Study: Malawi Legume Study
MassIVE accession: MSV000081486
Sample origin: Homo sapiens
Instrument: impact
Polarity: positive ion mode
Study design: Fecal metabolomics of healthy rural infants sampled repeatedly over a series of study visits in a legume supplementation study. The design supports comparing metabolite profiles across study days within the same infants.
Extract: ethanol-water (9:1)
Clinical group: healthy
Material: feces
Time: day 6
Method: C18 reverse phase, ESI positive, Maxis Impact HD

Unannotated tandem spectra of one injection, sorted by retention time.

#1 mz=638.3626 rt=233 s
- Minor [5-20%]: 80.0511	87.0399	102.0623	117.0861	124.0750	131.0636	134.0836	144.0703	168.1000	190.1127	210.1062	232.1195	243.1413	265.1544	309.1786
- Major [20-50%]: 146.0874	155.0928	199.1170	221.1283
- Dominant [50-100%]: 89.0557	133.0797	177.1042

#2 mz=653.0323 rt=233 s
- Minor [5-20%]: 80.0503	87.0400	102.0627	117.0860	146.0875	166.0822	168.1007	175.0876	188.0936	210.1058	219.1116	265.1535	309.1752
- Major [20-50%]: 124.0752	155.0913	199.1171	221.1290	243.1411	337.0894
- Dominant [50-100%]: 89.0554	133.0799	177.1047

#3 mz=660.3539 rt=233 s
- Minor [5-20%]: 117.0869	124.0752	144.0711	146.0866	155.0923	168.0989	199.1168	210.1072	232.1191	243.1403	254.1324	265.1524	658.0054
- Major [20-50%]: 166.0834	188.0954	221.1287	658.3517	658.6939
- Dominant [50-100%]: 89.0556	133.0802	177.1042	660.3453

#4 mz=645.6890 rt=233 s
- Minor [5-20%]: 87.0401	102.0630	117.0850	124.0758	146.0874	166.0829	188.0935	199.1178	210.1066	243.1378	254.1305	265.1518	276.1430	643.3296	643.6688	644.0154
- Major [20-50%]: 144.0705	155.0917	177.1042	221.1296
- Dominant [50-100%]: 89.0554	133.0800

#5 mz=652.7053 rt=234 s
- Minor [5-20%]: 80.0515	87.0417	102.0629	117.0866	124.0763	131.0657	134.0837	146.0881	168.1001	188.0963	190.1142	232.1223	287.1679
- Major [20-50%]: 155.0927	199.1174	243.1411	265.1530
- Dominant [50-100%]: 89.0560	133.0805	177.1057	221.1304	337.0907

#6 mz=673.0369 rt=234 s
- Minor [5-20%]: 87.0394	102.0637	124.0774	131.0650	146.0895	166.0845	188.0941	210.1077	232.1210	265.1542	276.1460	666.0405	667.3544	667.6973	668.0319
- Major [20-50%]: 144.0716	221.1310	671.3829
- Dominant [50-100%]: 89.0559	133.0810	177.1048	673.0330

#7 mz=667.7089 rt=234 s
- Minor [5-20%]: 80.0511	87.0407	117.0867	134.0848	146.0868	166.0843	168.1012	178.1079	210.1083	232.1226	254.1327	265.1532	353.2031
- Major [20-50%]: 102.0639	124.0765	155.0945	199.1200	221.1297	243.1415
- Dominant [50-100%]: 89.0556	133.0809	177.1051

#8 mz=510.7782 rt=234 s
- Minor [5-20%]: 80.0517	87.0399	102.0639	146.0889	155.0921	199.1186	243.1407	254.1359	265.1323	265.1541	283.1631	481.2451
- Major [20-50%]: 124.0760	144.0713	166.0839	188.0964	210.1086	221.1286	232.1201
- Dominant [50-100%]: 89.0558	133.0802	177.1046

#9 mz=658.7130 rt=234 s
- Minor [5-20%]: 80.0522	87.0405	124.0755	144.0717	146.0889	155.0919	166.0836	168.1007	188.0954	199.1169	210.1098	232.1199	254.1311	265.1539	287.1704	651.0372	653.0235	657.0418
- Major [20-50%]: 177.1044	221.1311
- Dominant [50-100%]: 89.0555	133.0806

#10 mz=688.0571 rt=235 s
- Minor [5-20%]: 87.0414	102.0650	117.0857	199.1174	210.1099	232.1244	243.1492	254.1369	680.3909	680.7183	682.3738	682.7111	686.4028
- Major [20-50%]: 144.0729	166.0851	188.0975	221.1302	686.0657
- Dominant [50-100%]: 89.0576	133.0812	177.1074	688.0518

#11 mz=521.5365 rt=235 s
- Minor [5-20%]: 80.0527	87.0395	117.0861	124.0778	137.0597	146.0899	155.0943	168.1047	175.0851	199.1203	254.1367	265.1431
- Major [20-50%]: 102.0646	144.0740	166.0859	188.0981	210.1127	221.1320	232.1236
- Dominant [50-100%]: 89.0572	133.0828	177.1074

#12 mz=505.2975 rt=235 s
- Minor [5-20%]: 87.0418	88.0435	134.0875	155.0952	166.0859	168.1027	178.1111	188.0996	210.1117	232.1233	243.1364	265.1602
- Major [20-50%]: 80.0516	102.0643	124.0768	144.0723	146.0897	199.1204	221.1320
- Dominant [50-100%]: 89.0572	133.0828	177.1075

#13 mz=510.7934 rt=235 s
- Trace [0-5%]: 134.0866	175.0910	210.1110	243.1475
- Minor [5-20%]: 80.0519	87.0407	144.0728	146.0895	166.0854	168.1026	188.0986	199.1204	221.1314	232.1207
- Major [20-50%]: 102.0649	124.0773	155.0947	177.1076
- Dominant [50-100%]: 89.0570	133.0824

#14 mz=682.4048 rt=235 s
- Minor [5-20%]: 80.0529	87.0421	102.0653	117.0879	124.0784	131.0688	134.0874	146.0921	155.0974	168.1066	188.1020	243.1481	287.1714	337.0959	353.2126	365.1261
- Major [20-50%]: 199.1216	221.1337	265.1590
- Dominant [50-100%]: 89.0578	133.0829	177.1084

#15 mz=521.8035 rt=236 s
- Minor [5-20%]: 80.0535	87.0413	117.0877	131.0675	144.0733	155.0966	168.1036	175.0903	188.1006	199.1223	210.1105	232.1277	243.1467	254.1396
- Major [20-50%]: 102.0664	124.0785	146.0917	166.0873	221.1339
- Dominant [50-100%]: 89.0579	133.0838	177.1102

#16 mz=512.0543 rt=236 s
- Minor [5-20%]: 87.0418	90.0613	131.0656	134.0868	144.0744	164.1027	166.0874	168.1042	178.1140	188.1018	190.1157	243.1494
- Major [20-50%]: 80.0533	102.0658	124.0780	146.0922	155.0960	199.1236	221.1349
- Dominant [50-100%]: 89.0579	133.0839	177.1096

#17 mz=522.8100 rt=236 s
- Trace [0-5%]: 131.0680	134.0863
- Minor [5-20%]: 87.0419	107.0674	113.0558	117.0877	146.0926	164.1044	166.0887	168.1062	190.1180	199.1213	243.1476	265.1609
- Major [20-50%]: 80.0531	102.0660	124.0784	155.0971	221.1346
- Dominant [50-100%]: 89.0578	133.0833	177.1094

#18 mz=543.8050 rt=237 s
- Minor [5-20%]: 80.0527	131.0694	175.0912	199.1201	232.1252	235.7916	243.1464	254.1364	265.1537	309.1613	393.2018
- Major [20-50%]: 102.0658	124.0787	144.0745	146.0904	188.0992	210.1109	221.1331
- Dominant [50-100%]: 89.0577	133.0825	166.0876	177.1093

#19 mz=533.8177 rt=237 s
- Minor [5-20%]: 80.0544	87.0418	90.0610	117.0877	134.0888	144.0717	166.0863	168.1036	188.1016	190.1149	199.1220	210.1132	243.1498	265.1570
- Major [20-50%]: 102.0658	124.0790	146.0914	155.0961	221.1348
- Dominant [50-100%]: 89.0581	133.0836	177.1107

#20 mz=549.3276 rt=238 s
- Minor [5-20%]: 87.0428	117.0899	146.0923	155.0959	164.1006	168.1045	188.0965	196.0863	199.1219	201.1063	210.1140	232.1246	309.1971
- Major [20-50%]: 80.0529	102.0651	124.0787	144.0738	166.0888	221.1341
- Dominant [50-100%]: 89.0581	133.0832	177.1091

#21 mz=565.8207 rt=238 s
- Minor [5-20%]: 80.0543	87.0438	90.0629	124.0789	175.0899	254.1377	265.1447	276.1552	368.2070	564.0612
- Major [20-50%]: 102.0668	144.0740	166.0874	188.1039	199.1268	210.1125	221.1273	232.1252	565.8160
- Dominant [50-100%]: 89.0574	133.0827	177.1085

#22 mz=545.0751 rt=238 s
- Trace [0-5%]: 131.0659
- Minor [5-20%]: 90.0624	117.0908	134.0855	161.1125	164.1045	166.0868	168.1060	188.1010	199.1194	254.1396	265.1588
- Major [20-50%]: 80.0525	87.0414	102.0659	124.0782	146.0923	155.0963	221.1359
- Dominant [50-100%]: 89.0585	133.0835	177.1093

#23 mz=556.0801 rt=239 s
- Minor [5-20%]: 111.0693	144.0757	164.0963	166.0887	168.1043	190.1190	199.1298	210.1134	232.1319	243.1407	265.1622	353.2039
- Major [20-50%]: 80.0533	87.0422	102.0663	124.0797	146.0899	155.0952	221.1346
- Dominant [50-100%]: 89.0581	133.0839	177.1101

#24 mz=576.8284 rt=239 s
- Minor [5-20%]: 102.0647	124.0784	142.0916	155.0969	190.1188	235.7893	254.1324	265.1455	279.8170	297.1573
- Major [20-50%]: 87.0413	144.0748	166.0877	188.0979	199.1215	210.1156	221.1317	232.1275	276.1531
- Dominant [50-100%]: 89.0578	133.0842	177.1094

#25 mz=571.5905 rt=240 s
- Minor [5-20%]: 102.0657	111.0714	144.0754	146.0907	155.1013	175.0955	188.1033	190.1109	210.1099	221.0954	232.1234	265.1602	276.1483
- Major [20-50%]: 80.0527	87.0424	124.0784	166.0856	168.1046	221.1379
- Dominant [50-100%]: 89.0582	133.0836	177.1097

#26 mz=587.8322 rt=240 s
- Trace [0-5%]: 124.0800
- Minor [5-20%]: 89.0577	133.0845	166.0891	177.1100
- Major [20-50%]: 344.1640
- Dominant [50-100%]: 343.1595

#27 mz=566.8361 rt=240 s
- Minor [5-20%]: 80.0539	87.0414	102.0671	134.0911	137.0636	146.0900	155.0960	164.1030	166.0865	168.1003	199.1222	243.1470	276.1534	279.8390	323.8441	337.1036	430.2237
- Major [20-50%]: 124.0797	177.1089	221.1322
- Dominant [50-100%]: 89.0582	133.0839

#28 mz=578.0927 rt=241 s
- Trace [0-5%]: 166.0849
- Minor [5-20%]: 80.0531	87.0418	117.0891	134.0864	144.0766	146.0921	168.1075	188.1017	199.1237	210.1115	232.1262	243.1478	276.1523	337.0968
- Major [20-50%]: 102.0651	124.0782	155.0965	177.1079	221.1348
- Dominant [50-100%]: 89.0583	133.0838

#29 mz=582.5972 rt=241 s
- Minor [5-20%]: 88.0454	102.0680	134.0892	155.0943	199.1195	232.1225	254.1389	265.1631	279.8205	337.1041
- Major [20-50%]: 80.0534	87.0416	124.0785	131.0694	146.0926	166.0897	188.0997	221.1325	243.1455
- Dominant [50-100%]: 89.0578	133.0844	177.1094

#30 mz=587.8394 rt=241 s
- Trace [0-5%]: 166.0899	464.2057	465.2227	466.2297
- Minor [5-20%]: 89.0579	124.0791	133.0831	177.1100	221.1343	344.1636
- Dominant [50-100%]: 343.1603

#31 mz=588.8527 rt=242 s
- Trace [0-5%]: 80.0533	211.1160	464.2057
- Minor [5-20%]: 102.0644	133.0857	177.1119	466.2245	587.2807
- Major [20-50%]: 344.1626
- Dominant [50-100%]: 343.1597

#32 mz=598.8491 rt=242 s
- Minor [5-20%]: 107.0680	117.0892	144.0751	155.0999	166.0921	193.1118	232.1252	299.1332	301.1523	373.2865	441.2652	525.2604
- Major [20-50%]: 80.0529	87.0426	102.0640	124.0780	146.0928	188.1052	221.1336
- Dominant [50-100%]: 89.0590	133.0855	177.1082

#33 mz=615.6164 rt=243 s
- Minor [5-20%]: 80.0523	131.0698	134.0893	145.0224	166.0885	178.0550	188.0938	199.1227	221.1386	263.1466	309.1825	613.3213
- Major [20-50%]: 124.0748	144.0748	146.0890	177.0544	190.1130	287.1580	371.1847
- Dominant [50-100%]: 89.0575	133.0828	177.1093

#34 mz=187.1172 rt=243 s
- Minor [5-20%]: 77.0031	84.0439	84.9578	105.0331	114.9710	116.9982	126.0344	157.0077	160.0380	161.9247	162.9984	163.1200	173.0631	175.1021	177.0136
- Dominant [50-100%]: 187.1172

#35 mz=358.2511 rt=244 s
- Minor [5-20%]: 81.0701	117.0624	121.0666	124.0731	133.0930	135.1158	136.1222	137.1320	155.1353	163.0609	169.0175	181.0371	195.0956	197.1664	199.1198	227.1390	237.0170	285.1264	346.9124	356.2614
- Major [20-50%]: 95.0850
- Dominant [50-100%]: 358.2546

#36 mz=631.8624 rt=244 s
- Minor [5-20%]: 89.0383	108.0441	166.0893	188.0913	199.1186	205.1339	232.1266	243.1665	254.1365	293.8376	298.1588	336.6809	375.1929	398.4342	625.3872
- Major [20-50%]: 102.0673	146.0929	177.1092	221.1340	309.1888
- Dominant [50-100%]: 89.0582	133.0843

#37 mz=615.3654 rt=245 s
- Minor [5-20%]: 89.0592	119.0833	129.0897	133.0846	147.1136	161.1288	171.1160	187.1454	215.1774	253.1894	291.2268	367.2864	421.3253	543.3203	580.3392
- Major [20-50%]: 204.0855	349.2836	386.3075	404.3137	579.3510
- Dominant [50-100%]: 385.3057	403.3152

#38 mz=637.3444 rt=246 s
- Minor [5-20%]: 133.0866	151.0764	155.0956	232.0846	232.1238	304.0978	347.9624	405.6656	421.3145	430.2250	458.2875	479.3178	494.0222	507.8723	512.2719	568.1248	577.1511	634.3404
- Major [20-50%]: 89.0597	462.3104
- Dominant [50-100%]: 461.3207	637.3427

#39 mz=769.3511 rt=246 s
- Minor [5-20%]: 124.0754	177.0515	302.1548	305.1608	325.1362	343.1544	354.1030	477.1814	478.1858	519.1279	520.9683	633.2753
- Major [20-50%]: 303.1654	356.1289	520.1776	642.2565	644.2742	767.3420	769.3459
- Dominant [50-100%]: 180.1001	479.1921	519.1850

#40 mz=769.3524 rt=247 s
- Minor [5-20%]: 181.1051	304.1628	354.1162	478.1680	520.1989	521.1969	643.2791	643.4457	708.9539
- Major [20-50%]: 301.1522	356.1327	477.1815	480.2004	642.2592	645.2736
- Dominant [50-100%]: 180.0991	303.1636	479.1913	519.1905	644.2748	767.3360	769.3506

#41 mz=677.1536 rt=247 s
- Minor [5-20%]: 89.0587	90.0594	133.0818	145.0224	168.1025	177.1104	178.1209	221.1258	265.1377	298.8350	338.0915	339.0544	361.1609	422.7278	623.9031	627.2374	670.7042	674.3834
- Major [20-50%]: 199.1249	366.1359
- Dominant [50-100%]: 337.1017	365.1320

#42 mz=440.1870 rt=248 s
- Trace [0-5%]: 440.1924
- Minor [5-20%]: 145.0249	149.0571	178.0547	308.0630	351.0844	383.2788
- Dominant [50-100%]: 177.0513

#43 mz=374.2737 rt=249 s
- Minor [5-20%]: 81.0675	119.0837	143.0849	145.1003	147.1145	159.1140	161.1299	169.0983	171.1145	173.1302	199.1468	211.1423	213.1610	229.1559	259.1713	261.1825	319.2388	337.2543
- Major [20-50%]: 247.1659	356.2607	374.2712
- Dominant [50-100%]: 355.2574

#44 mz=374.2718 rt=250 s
- Minor [5-20%]: 119.0838	121.0979	133.0970	145.0984	147.1146	159.1150	161.1311	185.1314	187.1440	195.1358	199.1448	211.1453	213.1593	229.1537	245.1510	259.1647	261.1801	337.2494
- Major [20-50%]: 247.1643	356.2600	374.2716
- Dominant [50-100%]: 355.2579

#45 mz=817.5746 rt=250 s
- Trace [0-5%]: 145.1035	159.1172	177.0528	195.1332	259.1715	357.2621	817.5740
- Minor [5-20%]: 133.9043	213.1589	221.1497	247.1722	261.1856	337.2471	391.2828	781.5481	799.5555	799.5977	800.5699
- Major [20-50%]: 356.2632	374.2779
- Dominant [50-100%]: 355.2583	373.2702

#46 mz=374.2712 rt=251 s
- Minor [5-20%]: 95.0810	131.0824	133.0988	145.0986	147.1138	159.1135	183.1142	199.1422	207.1321	213.1597	229.1511	235.1645	245.1470	248.1618	255.2050	261.1776	357.2747
- Major [20-50%]: 247.1637	337.2467	356.2608	374.2748
- Dominant [50-100%]: 355.2585

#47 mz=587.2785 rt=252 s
- Trace [0-5%]: 124.0778	466.2208	467.2418
- Minor [5-20%]: 89.0562	225.1359	331.1649	346.1931	404.1910	462.1963	463.2025	464.2119	465.2158	585.2650
- Major [20-50%]: 344.1652	587.2777
- Dominant [50-100%]: 343.1593

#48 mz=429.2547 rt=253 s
- Trace [0-5%]: 84.0726	132.0442	142.0736	170.1005	187.1432	203.0649	204.0978	217.0705	238.1157	303.1276	336.2305	371.2480	372.2552	392.2664	395.3559	408.7142	410.2675	417.2265	427.2120	427.2767	427.3228
- Dominant [50-100%]: 429.2540

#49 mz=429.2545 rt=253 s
- Trace [0-5%]: 145.0925	175.1092	191.0554	239.0940	239.1752	270.8434	335.2344	343.1892	347.0197	350.0266	353.2458	362.1650	362.6672	365.1760	371.2448	383.1820	392.2764	427.1957
- Minor [5-20%]: 380.1674	426.7476	427.2424
- Dominant [50-100%]: 429.2556

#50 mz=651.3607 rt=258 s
- Trace [0-5%]: 476.3417
- Minor [5-20%]: 338.1023	475.3316	651.3641
- Dominant [50-100%]: 337.1003

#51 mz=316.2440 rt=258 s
- Minor [5-20%]: 85.0281	105.0306	150.0586	316.2395
- Dominant [50-100%]: 149.0570

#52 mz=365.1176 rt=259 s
- Major [20-50%]: 139.9523	146.9812	178.9950
- Dominant [50-100%]: 105.0247	165.1636	179.0238	183.0342	191.1013	236.9913	237.1266	285.1000	286.1213	296.0847	296.2379	315.1354	316.1544	324.1472	331.3238	339.1278	347.1215	363.0909	363.1904

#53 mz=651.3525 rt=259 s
- Trace [0-5%]: 89.0570	177.1130	337.0559
- Minor [5-20%]: 338.1041	475.3319	651.3595
- Dominant [50-100%]: 337.0986

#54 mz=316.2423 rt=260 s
- Minor [5-20%]: 85.0267	105.0305	150.0632
- Major [20-50%]: 316.2444
- Dominant [50-100%]: 149.0562

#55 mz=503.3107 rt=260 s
- Minor [5-20%]: 85.0265	101.0654	117.0921	197.0709	215.1432	228.1263	232.1266	233.8994	256.0462	256.9657	259.0033	274.1141	320.1070	322.1035	343.0959	343.1550	413.1548	419.2337	420.0742	456.5353	476.2719
- Dominant [50-100%]: 503.3067

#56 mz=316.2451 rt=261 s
- Minor [5-20%]: 85.0271	105.0310	150.0604
- Major [20-50%]: 316.2426
- Dominant [50-100%]: 149.0569

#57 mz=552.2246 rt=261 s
- Minor [5-20%]: 89.0560	102.0640	121.0976	143.0669	177.0504	273.0624	337.0997	339.0789	395.2718	396.2325	414.2311	432.2617	473.8110	531.1484
- Major [20-50%]: 133.0858	177.1108	395.2231	431.2500	493.1839	511.1927
- Dominant [50-100%]: 413.2314	529.2068

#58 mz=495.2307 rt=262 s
- Minor [5-20%]: 80.0553	120.9550	123.0790	178.9857	203.1742	227.1051	234.1895	251.1600	285.0603	297.2120	306.0200	334.1787	337.0984	338.1047	358.2728	397.2301	398.2331	452.2979	493.2031	493.2382
- Major [20-50%]: 398.2651
- Dominant [50-100%]: 397.2684

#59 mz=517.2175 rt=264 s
- Minor [5-20%]: 77.0408	89.0637	102.0675	133.0814	136.9175	164.0739	193.1107	221.1367	267.7274	284.1143	331.0230	337.0951	339.0739	346.7961	428.6752	467.6668	474.4473	499.2964	515.2606
- Major [20-50%]: 124.0781	517.2237
- Dominant [50-100%]: 142.9359

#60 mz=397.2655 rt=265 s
- Minor [5-20%]: 113.0232	115.9563	149.0543	172.0993	184.8782	191.1370	246.9056	252.9866	254.1792	254.9999	278.2310	304.1868	306.9989	337.0876	338.1037	342.9114	354.0124	355.1952	357.2834	361.2272	395.2155
- Dominant [50-100%]: 397.2632

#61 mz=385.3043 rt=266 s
- Minor [5-20%]: 109.0550	113.0913	119.0806	123.1118	133.0932	149.1300	163.1500	183.1174	203.1734	211.1514	240.9892	241.1939	253.1944	281.2206	284.0775	296.2492	322.1588	367.2569
- Major [20-50%]: 159.1151	255.2120	367.2874
- Dominant [50-100%]: 385.3077

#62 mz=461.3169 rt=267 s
- Minor [5-20%]: 98.0482	148.0611	168.1139	180.0247	191.0809	195.0205	199.1384	215.1523	239.0933	293.0788	304.1070	316.1175	325.1552	377.1190	383.1798	399.0862	403.9964	414.0810	417.0801	419.1753	440.3380
- Dominant [50-100%]: 461.3143

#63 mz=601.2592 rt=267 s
- Minor [5-20%]: 89.0411	131.0633	133.0830	146.0258	146.0920	168.1003	177.1129	189.1555	197.1009	269.2145	271.1404	283.7479	301.1133	301.1616	369.3072	385.3059	392.2193	409.2705	459.2773
- Major [20-50%]: 300.1430	303.1328
- Dominant [50-100%]: 299.1359
